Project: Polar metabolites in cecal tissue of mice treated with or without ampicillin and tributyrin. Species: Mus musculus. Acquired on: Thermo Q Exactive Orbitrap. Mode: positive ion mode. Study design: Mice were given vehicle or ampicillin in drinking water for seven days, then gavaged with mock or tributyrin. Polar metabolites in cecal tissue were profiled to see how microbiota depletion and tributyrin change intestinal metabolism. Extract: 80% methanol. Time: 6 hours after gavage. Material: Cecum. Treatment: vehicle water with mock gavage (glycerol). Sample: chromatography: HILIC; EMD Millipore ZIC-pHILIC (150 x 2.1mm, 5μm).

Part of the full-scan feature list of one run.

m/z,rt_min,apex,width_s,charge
518.322,4.79,1.0e6,11,1
515.348,4.79,9.7e5,5,-
162.055,4.82,3.6e6,9,1
69.045,4.82,2.7e6,7,-
168.113,4.82,1.3e6,7,1
218.084,4.82,1.2e6,7,1
502.292,4.82,2.1e7,7,1
480.308,4.82,1.1e7,7,1
482.324,4.82,9.9e6,9,1
454.292,4.82,6.8e6,9,1
526.292,4.82,6.4e6,9,1
478.292,4.82,4.1e6,9,1
482.360,4.82,4.0e6,9,1
464.313,4.82,3.7e6,9,1
466.329,4.82,3.5e6,11,1
500.276,4.82,3.4e6,7,1
438.297,4.82,3.2e6,7,1
468.308,4.82,3.1e6,7,1
481.400,4.82,2.7e6,9,1
767.580,4.82,1.8e6,9,1
802.618,4.82,1.7e6,9,1
498.288,4.82,1.5e6,9,1
530.324,4.82,1.4e6,9,1
540.366,4.82,1.2e6,9,1
528.310,4.82,1.2e6,9,1
846.583,4.82,1.2e6,7,1
830.590,4.82,1.1e6,7,1
666.433,4.82,1.1e6,9,1
872.599,4.82,1.1e6,7,-
554.346,4.82,8.6e5,5,1
462.297,4.82,8.2e5,7,1
504.308,4.82,8.0e5,7,1
357.278,4.84,7.6e6,9,1
241.203,4.84,5.8e6,16,2
410.326,4.84,2.2e6,11,1
153.066,4.84,1.8e6,12,1
785.591,4.85,4.7e7,9,1
480.279,4.85,3.0e6,11,1
533.325,4.85,2.9e6,12,-
516.298,4.85,1.4e6,12,1
512.334,4.85,1.4e6,11,1
836.542,4.85,1.0e6,14,-
298.097,4.87,1.0e6,9,1
790.558,4.88,1.0e6,16,1
568.364,4.91,2.2e6,7,1
154.097,5.02,3.3e6,15,1
134.081,5.09,1.0e6,16,1
162.055,5.18,2.5e6,15,1
150.112,5.24,2.7e6,26,1
287.055,5.45,1.0e6,27,1
424.305,5.48,8.2e5,38,1
250.093,5.54,1.1e6,24,1
595.348,5.55,2.6e7,58,1
593.333,5.61,2.1e7,72,1
583.324,5.67,1.1e6,24,-
526.314,5.73,1.1e6,27,1
555.292,5.79,9.7e5,18,1
480.277,5.88,7.2e6,20,1
533.325,5.88,5.6e6,22,1
192.069,5.90,1.7e6,20,1
113.071,5.90,1.1e6,20,1
516.298,5.91,6.3e6,18,1
498.288,5.91,1.8e6,20,1
462.267,5.91,1.7e6,20,1
122.027,6.02,8.9e5,30,-
481.400,6.15,2.3e6,16,1
241.204,6.17,1.4e7,14,2
260.186,6.17,5.2e6,14,1
150.112,6.20,3.6e7,11,1
239.139,6.20,1.1e6,136,-
426.321,6.41,8.1e6,30,1
373.274,6.41,3.5e6,29,1
355.263,6.41,1.7e6,29,1
817.581,6.44,1.1e7,23,1
834.608,6.44,5.3e6,21,1
579.400,6.47,1.0e6,34,1
512.358,6.53,1.5e6,32,1
591.317,6.59,1.0e7,27,1
246.170,6.65,2.2e7,16,1
229.155,6.74,9.2e5,38,1
86.096,6.89,7.9e5,19,-
115.086,6.98,1.0e6,15,1
309.087,7.02,2.2e6,17,1
178.090,7.05,3.7e6,15,1
90.091,7.05,1.3e6,28,-
86.060,7.11,9.7e5,17,-
148.043,7.11,9.4e5,11,-
136.062,7.20,1.9e7,24,1
270.109,7.23,1.8e6,24,-
234.159,7.23,1.7e6,18,-
72.999,7.23,1.2e6,7,-
479.192,7.27,2.8e6,24,1
232.154,7.29,2.4e8,18,1
58.065,7.29,8.5e5,16,-
268.104,7.32,2.2e8,24,1
269.101,7.32,2.9e6,24,-
88.076,7.32,2.3e6,147,-
85.028,7.32,1.9e6,18,-
72.998,7.32,1.3e6,9,-
104.107,7.38,1.2e6,24,-
463.160,7.39,2.6e6,17,1
139.050,7.41,1.9e6,24,1
114.066,7.44,5.7e7,17,1
227.125,7.44,1.4e6,13,1
215.103,7.44,1.2e6,28,1
368.137,7.44,9.1e5,15,-
489.212,7.54,5.4e6,30,1
335.174,7.57,1.3e6,13,1
222.116,7.66,1.7e7,17,1
443.224,7.67,2.7e6,11,1
138.055,7.73,1.1e6,19,-
167.091,7.76,1.5e6,15,-
146.027,7.79,1.4e6,15,1
146.117,7.85,4.0e6,17,1
158.117,7.89,3.4e6,19,1
174.149,7.89,1.0e6,19,1
130.159,7.98,1.9e6,25,1
61.040,8.01,3.0e7,23,1
158.092,8.01,9.4e5,25,1
218.139,8.11,2.4e7,17,1
121.072,8.11,1.1e6,21,-
124.039,8.17,1.7e6,32,1
229.155,8.20,9.1e5,25,1
166.123,8.30,1.9e6,17,1
196.097,8.30,1.3e6,21,1
137.046,8.36,2.4e8,19,1
159.028,8.36,5.2e6,19,-
273.084,8.36,5.0e6,17,1
175.002,8.36,4.6e6,19,-
138.043,8.36,3.3e6,19,1
295.066,8.36,1.6e6,15,1
240.109,8.43,2.1e6,29,1
76.076,8.56,3.3e7,21,1
144.102,8.56,1.0e7,19,1
151.144,8.56,1.6e6,15,1
77.079,8.56,1.2e6,13,1
58.065,8.56,1.1e6,15,1
171.113,8.59,3.1e6,218,-
132.102,8.59,1.6e6,21,-
140.070,8.72,3.3e6,17,1
186.076,8.72,9.8e5,19,-
123.055,8.75,8.4e5,151,-
85.028,8.78,8.4e5,8,-
127.072,8.88,4.4e6,17,1
194.084,8.88,1.6e6,145,-
239.139,8.88,9.1e5,58,1
134.027,8.91,1.6e6,17,-
130.086,9.00,7.3e6,19,1
262.165,9.00,1.9e6,35,-
102.128,9.04,1.2e6,21,1
112.050,9.07,2.0e6,27,1
129.104,9.07,1.3e6,10,-
86.060,9.07,9.5e5,86,-
166.086,9.10,3.9e7,17,1
176.113,9.10,9.1e6,17,-
120.081,9.10,7.4e6,17,1
59.073,9.13,1.2e6,6,-
85.028,9.16,3.2e6,11,-
58.065,9.16,3.0e6,6,-
204.123,9.20,3.8e8,19,1
119.083,9.20,1.2e6,21,-
118.122,9.20,9.4e5,11,-
321.202,9.20,8.8e5,13,1
118.086,9.23,3.0e8,21,1
235.165,9.23,1.6e6,11,1
73.001,9.23,1.1e6,10,-
59.073,9.26,1.3e6,8,-
146.117,9.32,1.3e8,15,1
87.044,9.32,7.0e6,15,1
73.001,9.32,1.5e6,23,-
220.118,9.39,1.3e7,21,1
132.102,9.42,7.4e7,17,1
86.096,9.42,1.9e7,17,1
139.119,9.45,9.1e6,17,-
92.110,9.45,2.4e6,17,-
90.091,9.51,2.0e6,21,1
613.282,9.52,8.7e5,23,1
190.107,9.54,1.5e6,208,-
122.096,9.58,1.2e7,13,1
137.046,9.61,8.2e7,21,1
269.088,9.61,3.1e7,21,1
138.043,9.61,1.2e6,21,1
291.070,9.61,9.1e5,28,-
537.169,9.64,6.4e6,17,1
559.151,9.68,2.3e6,21,1
307.044,9.73,1.3e6,28,-
248.149,9.79,2.2e7,17,1
178.053,9.79,9.5e5,19,1
176.128,9.83,1.1e6,21,1
132.102,9.86,5.7e7,19,1
86.096,9.86,1.9e7,19,1
139.119,9.86,1.3e7,17,1
138.055,9.86,8.8e6,21,1
92.110,9.86,3.8e6,17,-
289.139,9.89,1.9e6,17,1
506.279,9.90,1.0e6,19,1
222.097,9.95,1.9e6,42,-
174.112,9.98,1.6e6,19,1
170.081,9.98,1.2e6,19,1
158.154,10.02,8.2e5,19,1
